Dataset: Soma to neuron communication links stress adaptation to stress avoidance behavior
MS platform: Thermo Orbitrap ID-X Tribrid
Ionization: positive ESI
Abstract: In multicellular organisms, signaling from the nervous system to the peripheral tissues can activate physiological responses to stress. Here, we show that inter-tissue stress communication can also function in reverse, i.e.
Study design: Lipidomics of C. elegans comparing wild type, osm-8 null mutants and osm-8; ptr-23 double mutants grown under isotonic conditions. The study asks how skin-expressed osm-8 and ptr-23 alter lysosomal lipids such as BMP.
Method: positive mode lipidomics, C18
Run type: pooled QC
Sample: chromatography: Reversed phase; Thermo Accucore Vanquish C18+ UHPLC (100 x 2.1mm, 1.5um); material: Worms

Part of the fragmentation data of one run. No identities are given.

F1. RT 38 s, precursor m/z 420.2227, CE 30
strong (>30%): 60.081 88.112 97.065 99.044 102.128 113.059 119.122 140.920 155.103 230.775

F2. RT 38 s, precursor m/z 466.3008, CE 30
strong (>30%): 88.112 113.059 123.117 175.987 296.257

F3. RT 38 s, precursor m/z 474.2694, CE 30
strong (>30%): 80.072 88.112 89.060 94.103 94.133 102.128 113.059 133.086 363.171

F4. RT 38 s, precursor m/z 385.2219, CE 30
strong (>30%): 88.112 97.064 106.029 109.064 111.866 124.039

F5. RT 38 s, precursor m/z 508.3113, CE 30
strong (>30%): 88.112 99.044 113.060 177.814 209.059 419.719 469.353

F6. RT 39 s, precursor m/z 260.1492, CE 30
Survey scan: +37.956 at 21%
strong (>30%): 57.941 88.112 97.065 138.133 144.065 208.962 225.112 260.153

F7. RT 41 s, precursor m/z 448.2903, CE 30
strong (>30%): 60.081 84.875 102.128 113.060 143.085 278.832

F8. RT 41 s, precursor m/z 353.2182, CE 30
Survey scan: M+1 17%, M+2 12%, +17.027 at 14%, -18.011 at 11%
strong (>30%): 196.072 213.098 253.130 353.218
medium (5-30%): 76.878 102.128 315.803 331.205

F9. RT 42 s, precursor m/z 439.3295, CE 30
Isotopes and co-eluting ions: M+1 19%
strong (>30%): 202.180
medium (5-30%): 75.902 132.892 180.958

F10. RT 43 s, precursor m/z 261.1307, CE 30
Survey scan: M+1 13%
strong (>30%): 261.131
weak (<5%): 96.922 116.001 171.842

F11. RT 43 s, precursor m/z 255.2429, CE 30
strong (>30%): 255.244
medium (5-30%): 104.992 121.101 154.123 155.119 237.194
weak (<5%): 188.042 239.149 240.734

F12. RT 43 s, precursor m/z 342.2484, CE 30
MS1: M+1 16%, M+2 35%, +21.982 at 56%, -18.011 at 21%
strong (>30%): 60.081
medium (5-30%): 88.112 96.921 102.128

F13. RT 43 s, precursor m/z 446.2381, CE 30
strong (>30%): 60.081 102.091 102.128 283.035
medium (5-30%): 58.059 90.048 90.990 133.086

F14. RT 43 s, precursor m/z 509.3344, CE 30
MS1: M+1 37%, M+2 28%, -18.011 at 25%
strong (>30%): 139.912 147.030 202.178 316.776 477.400

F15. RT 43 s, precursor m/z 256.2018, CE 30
strong (>30%): 154.123 155.118 181.133 198.122 238.216
medium (5-30%): 133.086 180.175 220.208

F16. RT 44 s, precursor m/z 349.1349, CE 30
strong (>30%): 267.060 349.134
medium (5-30%): 60.081 62.982
weak (<5%): 60.969 75.095 101.952 248.230 311.834

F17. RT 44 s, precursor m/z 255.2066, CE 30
strong (>30%): 104.992 255.208
medium (5-30%): 123.117 125.096 154.123 155.118 159.173 180.175 219.180

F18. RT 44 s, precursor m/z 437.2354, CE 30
strong (>30%): 303.119

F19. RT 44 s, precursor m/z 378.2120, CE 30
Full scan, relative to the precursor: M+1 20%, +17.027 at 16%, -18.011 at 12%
strong (>30%): 97.979 99.044 302.372

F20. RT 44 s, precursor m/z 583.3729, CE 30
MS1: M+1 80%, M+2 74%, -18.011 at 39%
strong (>30%): 169.134 169.170
medium (5-30%): 229.206 397.151

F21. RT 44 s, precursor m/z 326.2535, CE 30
strong (>30%): 60.081
medium (5-30%): 144.079 181.882 208.266 297.260

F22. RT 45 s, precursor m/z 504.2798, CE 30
strong (>30%): 88.112 90.092 119.085 146.118 176.067 184.170 295.941 407.795 494.057 504.277

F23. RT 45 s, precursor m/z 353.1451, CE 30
strong (>30%): 253.129 353.146
medium (5-30%): 196.050 196.073 213.098

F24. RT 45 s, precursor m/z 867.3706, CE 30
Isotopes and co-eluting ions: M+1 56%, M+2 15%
strong (>30%): 453.167
weak (<5%): 184.073 454.168

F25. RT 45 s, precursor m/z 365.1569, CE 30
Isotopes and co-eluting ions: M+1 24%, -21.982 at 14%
strong (>30%): 283.034 365.154
medium (5-30%): 104.992 202.105 282.233

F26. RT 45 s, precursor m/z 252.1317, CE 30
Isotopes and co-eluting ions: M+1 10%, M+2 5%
strong (>30%): 252.132
weak (<5%): 66.971 136.964 144.072

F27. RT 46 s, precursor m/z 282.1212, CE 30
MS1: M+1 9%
strong (>30%): 60.081
medium (5-30%): 104.992 120.044
weak (<5%): 229.154

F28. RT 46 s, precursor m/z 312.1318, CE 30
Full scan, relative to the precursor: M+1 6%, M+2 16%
strong (>30%): 60.081 78.053 97.853 155.032 159.065 181.047 254.225

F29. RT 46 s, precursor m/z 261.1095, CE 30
strong (>30%): 261.106
medium (5-30%): 170.804

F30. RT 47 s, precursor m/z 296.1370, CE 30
strong (>30%): 173.129 195.110 209.126 264.132

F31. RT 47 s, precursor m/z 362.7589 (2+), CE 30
strong (>30%): 102.091 312.715 362.759
medium (5-30%): 81.070 123.116 140.143 171.125 202.107 212.164 234.178 313.216 341.243 541.347 542.353 585.373
weak (<5%): 84.081 97.065 104.992 124.120 128.107 147.121 155.070 162.076 184.169 193.137 226.088 230.201 278.383 284.187 287.148 292.700 302.198 423.323 485.288 584.385 586.379

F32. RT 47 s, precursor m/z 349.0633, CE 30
strong (>30%): 184.169
medium (5-30%): 185.173 267.060
weak (<5%): 60.081 84.081 184.148 184.190

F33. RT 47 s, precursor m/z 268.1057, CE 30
strong (>30%): 62.982 89.060 104.992 149.954 198.186 210.184 250.216 251.186
medium (5-30%): 59.049 133.086 152.090 168.139

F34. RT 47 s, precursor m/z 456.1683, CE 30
strong (>30%): 102.092 184.170 456.173
medium (5-30%): 123.117 304.262 436.047

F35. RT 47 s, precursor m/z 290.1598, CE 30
strong (>30%): 114.091 159.065 290.163
medium (5-30%): 56.927 60.080 101.060 136.062 154.123 169.086

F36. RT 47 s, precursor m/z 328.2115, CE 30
strong (>30%): 51.987 60.081 72.081 103.075 121.870 123.042 123.117 310.275

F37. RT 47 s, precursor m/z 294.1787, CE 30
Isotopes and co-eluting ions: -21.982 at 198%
strong (>30%): 294.178
medium (5-30%): 88.112 133.065 149.024

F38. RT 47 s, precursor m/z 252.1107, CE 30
strong (>30%): 59.049 109.066 234.184 234.222

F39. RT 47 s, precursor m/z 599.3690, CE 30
strong (>30%): 184.169 185.164
medium (5-30%): 140.143 216.123 298.201 497.314

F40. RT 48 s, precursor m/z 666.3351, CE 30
strong (>30%): 184.073 252.132
medium (5-30%): 81.061 81.940 101.889 228.086 324.227 437.194
